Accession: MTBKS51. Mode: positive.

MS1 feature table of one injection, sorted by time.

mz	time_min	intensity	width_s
746.537	14.85	5.3e1	13
241.883	14.85	3.8e1	19
477.420	14.85	3.6e1	3
703.522	14.85	3.6e1	10
182.961	14.86	1.2e2	19
464.409	14.86	1.1e2	19
410.342	14.86	8.2e1	4
453.406	14.86	7.1e1	11
408.351	14.86	5.9e1	16
436.378	14.86	5.3e1	8
498.490	14.86	5.1e1	5
535.476	14.86	4.6e1	7
500.403	14.86	4.5e1	8
533.477	14.86	4.5e1	6
579.548	14.86	4.2e1	8
559.476	14.86	3.7e1	8
443.325	14.86	3.3e1	4
552.519	14.87	7.5e1	3
546.479	14.87	6.7e1	12
483.454	14.87	6.0e1	8
650.630	14.87	3.8e1	13
615.461	14.87	3.5e1	7
616.443	14.87	3.3e1	7
747.552	14.87	3.2e1	3
501.398	14.87	3.2e1	6
556.442	14.87	7.2e1	4
563.513	14.87	3.9e1	7
616.569	14.87	3.7e1	6
716.514	14.87	3.1e1	8
620.588	14.88	5.6e1	7
551.508	14.88	4.5e1	10
517.441	14.88	4.5e1	11
144.983	14.88	4.4e1	38
547.483	14.88	4.0e1	3
570.443	14.89	1.1e2	10
467.427	14.89	7.5e1	2
602.532	14.89	5.7e1	3
529.406	14.89	5.7e1	8
616.560	14.89	5.0e1	6
485.375	14.89	4.0e1	8
511.490	14.89	3.6e1	7
747.540	14.89	3.2e1	5
591.547	14.89	3.2e1	4
452.402	14.90	1.4e2	28
516.438	14.90	7.2e1	9
145.954	14.90	4.8e1	10
559.490	14.90	4.8e1	4
411.350	14.90	4.6e1	5
790.548	14.90	3.4e1	3
422.356	14.91	5.3e1	6
463.396	14.91	4.1e1	6
174.961	14.91	3.4e1	8
442.420	14.92	6.3e1	4
628.507	14.92	6.0e1	6
553.527	14.92	3.9e1	5
497.461	14.93	6.7e1	9
527.415	14.93	5.0e1	8
394.333	14.93	3.7e1	3
550.511	14.93	8.9e1	12
590.542	14.93	7.0e1	4
488.403	14.93	6.8e1	20
588.531	14.93	5.6e1	14
523.488	14.93	5.5e1	5
428.411	14.93	4.9e1	6
149.024	14.93	3.4e1	3
461.369	14.93	3.3e1	8
436.373	14.94	5.3e1	6
533.473	14.94	5.1e1	5
421.337	14.94	4.3e1	14
624.622	14.94	4.0e1	13
158.968	14.94	3.7e1	4
567.547	14.94	3.3e1	3
453.774	14.94	3.1e1	4
510.481	14.95	1.1e2	9
560.497	14.95	6.3e1	11
455.424	14.95	5.2e1	6
441.414	14.95	4.5e1	3
642.469	14.95	3.2e1	3
457.452	14.95	3.2e1	3
283.278	14.96	9.8e1	10
140.995	14.96	9.6e1	57
514.421	14.96	5.9e1	12
568.554	14.96	4.9e1	7
380.322	14.96	4.8e1	5
141.957	14.96	4.0e1	14
541.529	14.96	3.2e1	4
530.453	14.97	8.8e1	14
456.442	14.97	8.3e1	12
604.550	14.97	6.8e1	7
553.535	14.97	3.6e1	3
449.374	14.97	3.3e1	8
464.413	14.98	9.7e1	3
556.441	14.98	7.5e1	4
600.487	14.98	7.1e1	4
618.574	14.98	6.5e1	8
491.420	14.98	5.4e1	3
630.569	14.98	5.0e1	4
648.620	14.98	4.8e1	7
515.427	14.98	3.3e1	4
498.388	14.98	8.5e1	14
554.542	14.98	7.7e1	7
488.411	14.98	5.4e1	7
397.328	14.98	4.8e1	3
286.905	14.98	4.5e1	8
610.613	14.98	4.4e1	5
593.557	14.98	3.9e1	8
158.962	14.98	3.2e1	4
459.329	14.98	3.1e1	3
552.520	14.99	9.4e1	4
465.409	14.99	6.2e1	3
513.403	14.99	4.5e1	7
609.593	14.99	3.8e1	5
460.373	14.99	3.6e1	6
676.652	14.99	3.4e1	4
619.587	14.99	3.2e1	9
577.526	15.00	4.5e1	10
499.379	15.00	4.3e1	5
790.561	15.00	4.1e1	9
141.983	15.01	1.1e2	14
548.498	15.01	1.0e2	17
558.481	15.01	7.9e1	9
245.880	15.01	5.7e1	9
511.483	15.01	5.6e1	4
485.372	15.01	4.5e1	3
551.521	15.01	4.2e1	6
165.992	15.01	3.6e1	7
435.353	15.01	3.4e1	6
409.349	15.01	3.2e1	4
484.472	15.02	8.8e1	3
618.562	15.02	7.3e1	5
605.571	15.02	3.8e1	7
486.385	15.02	3.5e1	3
481.440	15.03	8.9e1	13
442.427	15.03	7.3e1	19
620.245	15.03	7.1e1	12
469.442	15.03	6.8e1	4
746.536	15.03	5.9e1	7
540.422	15.03	5.9e1	3
428.404	15.03	4.2e1	5
471.460	15.03	3.6e1	17
620.588	15.04	7.4e1	5
531.449	15.04	5.2e1	5
439.390	15.04	5.1e1	13
541.424	15.04	3.9e1	8
619.414	15.04	3.6e1	4
444.443	15.04	3.2e1	7
243.882	15.04	1.0e2	14
521.477	15.04	7.5e1	11
551.516	15.04	5.9e1	6
513.415	15.04	4.5e1	3
617.547	15.04	3.9e1	8
638.623	15.04	3.9e1	5
622.608	15.05	6.4e1	5
565.529	15.05	5.4e1	14
650.617	15.05	5.0e1	4
435.363	15.05	4.2e1	7
270.271	15.05	4.1e1	6
368.301	15.05	3.4e1	6
521.467	15.06	8.4e1	4
366.312	15.06	7.5e1	29
622.255	15.06	7.4e1	10
554.552	15.06	5.5e1	4
500.407	15.06	4.4e1	6
541.532	15.06	3.4e1	5
467.427	15.07	7.8e1	13
616.447	15.07	5.3e1	8
526.524	15.07	5.2e1	9
401.271	15.07	5.1e1	4
539.514	15.07	5.1e1	7
421.344	15.07	4.8e1	6
412.371	15.07	3.8e1	6
643.443	15.07	3.8e1	6
313.897	15.07	3.7e1	5
676.633	15.07	3.7e1	5
489.320	15.07	3.4e1	4
438.385	15.08	1.1e2	16
544.471	15.08	9.2e1	5
605.557	15.08	5.1e1	7
662.625	15.08	5.0e1	16
525.503	15.08	5.0e1	5
626.533	15.08	4.3e1	3
652.635	15.08	3.8e1	11
584.474	15.09	8.2e1	10
408.354	15.09	5.9e1	11
585.489	15.09	5.3e1	5
674.631	15.09	4.6e1	8
595.568	15.09	4.6e1	5
158.966	15.09	4.0e1	7
774.543	15.09	3.5e1	4
502.418	15.09	9.2e1	7
648.613	15.09	5.8e1	6
501.387	15.09	3.9e1	6
461.371	15.09	3.6e1	6
570.449	15.10	1.3e2	13
552.532	15.10	1.1e2	12
115.965	15.10	9.1e1	35
469.440	15.10	8.7e1	6
608.588	15.10	8.1e1	18
483.459	15.10	7.7e1	4
554.430	15.10	5.9e1	8
646.604	15.10	5.8e1	11
593.567	15.10	5.8e1	5
650.634	15.10	5.2e1	5
426.398	15.10	5.2e1	8
607.570	15.10	5.1e1	19
596.598	15.10	4.9e1	4
489.406	15.10	4.8e1	13
446.343	15.10	4.3e1	4
114.016	15.10	3.4e1	14
634.600	15.11	7.3e1	15
686.514	15.11	4.4e1	10
412.378	15.11	4.0e1	12
509.470	15.12	1.1e2	10
456.438	15.12	1.0e2	11
658.496	15.12	9.2e1	4
476.410	15.12	8.7e1	11
549.493	15.12	8.3e1	9
537.493	15.12	8.2e1	6
540.432	15.12	7.2e1	6
551.520	15.12	6.8e1	3
545.467	15.12	6.3e1	4
379.297	15.12	4.9e1	8
165.989	15.12	4.8e1	7
439.391	15.12	4.5e1	4
411.350	15.12	4.3e1	5
568.457	15.12	4.2e1	5
354.293	15.12	4.1e1	7
619.575	15.12	3.9e1	6
464.410	15.13	1.0e2	16
512.398	15.13	7.9e1	20
563.519	15.13	6.7e1	6
286.900	15.13	5.7e1	3
601.509	15.13	4.8e1	4
428.416	15.13	4.7e1	6
596.482	15.13	3.7e1	7
113.966	15.13	3.6e1	25
582.569	15.14	7.2e1	10
462.399	15.14	6.8e1	6
428.411	15.14	4.6e1	10
449.368	15.14	4.2e1	7
499.489	15.14	4.1e1	5
511.381	15.14	3.5e1	9
747.528	15.14	3.4e1	5
186.979	15.15	1.3e2	67
535.484	15.15	8.1e1	16
584.471	15.15	8.1e1	4
462.392	15.15	7.4e1	38
568.555	15.15	6.5e1	4
543.454	15.15	5.8e1	5
401.280	15.15	5.7e1	6
659.499	15.15	5.0e1	7
447.343	15.15	5.0e1	5
730.546	15.15	4.2e1	4
146.985	15.15	4.1e1	4
460.367	15.15	3.9e1	3
223.986	15.15	1.2e2	97
519.450	15.15	9.1e1	9
502.427	15.15	8.5e1	8
588.530	15.15	7.8e1	8
581.567	15.15	5.2e1	3
485.477	15.15	4.7e1	15
472.470	15.15	3.2e1	3
112.518	15.16	1.3e2	46
483.454	15.16	1.0e2	4
450.394	15.16	8.7e1	61
561.491	15.16	8.1e1	5
465.401	15.16	7.9e1	10
453.401	15.16	7.3e1	8
101.507	15.16	6.0e1	21
174.960	15.16	3.4e1	4
141.984	15.17	1.4e2	16
578.542	15.17	1.2e2	13
142.991	15.17	6.4e1	29
500.400	15.17	5.4e1	9
449.376	15.17	4.2e1	5
114.018	15.17	4.0e1	4
336.290	15.17	3.5e1	4
516.437	15.18	9.4e1	14
479.425	15.18	8.5e1	24
491.420	15.18	7.3e1	6
593.550	15.18	6.6e1	6
463.399	15.18	4.8e1	7
383.211	15.18	4.2e1	7
302.891	15.18	3.4e1	4
495.459	15.19	1.2e2	18
530.458	15.19	9.8e1	6
622.597	15.19	7.6e1	10
630.565	15.19	6.9e1	10
286.904	15.19	5.4e1	3
435.358	15.19	4.9e1	8
638.630	15.19	4.8e1	3
672.612	15.19	4.6e1	5
670.579	15.19	4.2e1	9
224.987	15.19	3.1e1	14
438.381	15.20	1.2e2	5
636.620	15.20	7.6e1	3
616.564	15.20	7.4e1	4
451.389	15.20	6.6e1	3
591.540	15.20	6.1e1	4
448.381	15.20	5.1e1	5
616.441	15.20	4.9e1	9
149.025	15.20	4.8e1	21
437.373	15.20	4.6e1	4
394.337	15.20	4.6e1	12
117.961	15.20	4.5e1	14
473.351	15.20	4.5e1	2
614.470	15.20	1.3e2	9
648.623	15.20	7.3e1	6
256.915	15.20	5.8e1	4
760.542	15.20	4.7e1	6
486.383	15.20	4.4e1	9
645.593	15.20	3.6e1	7
673.503	15.20	3.1e1	4
646.598	15.21	7.7e1	9
477.401	15.21	5.4e1	4
661.637	15.21	3.4e1	3
352.289	15.21	3.1e1	4
590.538	15.22	1.2e2	13
481.440	15.22	1.1e2	16
440.343	15.22	1.0e2	10
634.602	15.22	7.6e1	4
335.270	15.22	6.9e1	15
517.434	15.22	6.8e1	15
475.384	15.22	5.3e1	4
597.584	15.22	3.3e1	3
445.313	15.23	8.2e1	10
465.399	15.23	7.1e1	10
366.315	15.23	6.5e1	13
474.393	15.23	5.8e1	4
630.579	15.23	5.7e1	4
656.578	15.23	5.1e1	4
535.227	15.23	4.4e1	7
790.561	15.23	4.1e1	5
542.442	15.24	1.2e2	8
519.459	15.24	9.4e1	19
621.595	15.24	5.9e1	16
451.382	15.24	5.4e1	3
607.577	15.24	5.3e1	3
494.794	15.24	5.2e1	16
601.525	15.24	4.5e1	6
515.406	15.24	4.3e1	3
156.993	15.24	4.2e1	15
500.492	15.24	4.0e1	7
114.016	15.24	3.9e1	28
791.563	15.24	3.6e1	8
650.616	15.25	6.3e1	6
487.362	15.25	5.5e1	7
146.981	15.25	5.4e1	27
338.328	15.25	4.4e1	4
409.342	15.25	4.4e1	18
663.450	15.25	3.8e1	6
381.198	15.25	3.1e1	9
594.568	15.26	1.1e2	8
111.278	15.26	6.3e1	24
644.592	15.26	5.8e1	19
672.510	15.26	5.4e1	7
441.405	15.26	5.2e1	5
659.484	15.26	4.9e1	8
703.519	15.26	4.9e1	7
158.970	15.26	4.7e1	3
633.599	15.26	4.5e1	9
111.325	15.26	4.0e1	23
174.963	15.26	3.9e1	4
704.671	15.26	3.4e1	4
302.897	15.26	3.3e1	4
490.423	15.26	1.3e2	56
530.451	15.26	1.1e2	21
584.469	15.26	1.1e2	3
568.564	15.26	8.6e1	8
462.395	15.26	7.5e1	4
436.376	15.26	6.9e1	8
256.913	15.26	5.4e1	6
517.428	15.26	5.4e1	4
591.546	15.26	5.4e1	5
533.356	15.26	4.5e1	7
241.885	15.26	3.9e1	2
544.470	15.27	1.2e2	11
558.481	15.27	1.2e2	12
622.606	15.27	9.9e1	7
335.273	15.27	8.2e1	5
145.955	15.27	7.6e1	42
553.534	15.27	6.4e1	7
286.901	15.27	6.1e1	18
513.498	15.27	5.8e1	7
448.375	15.27	5.4e1	13
449.370	15.27	4.9e1	8
716.521	15.27	4.7e1	11
659.609	15.27	3.7e1	4
600.435	15.27	3.6e1	2
602.543	15.28	9.7e1	25
526.517	15.28	8.7e1	15
660.615	15.28	7.1e1	4
599.497	15.28	6.2e1	10
585.484	15.28	5.5e1	10
313.900	15.28	3.5e1	5
516.441	15.29	1.0e2	9
596.581	15.29	7.5e1	9
439.380	15.29	5.2e1	10
638.626	15.29	5.0e1	3
101.009	15.29	5.0e1	37
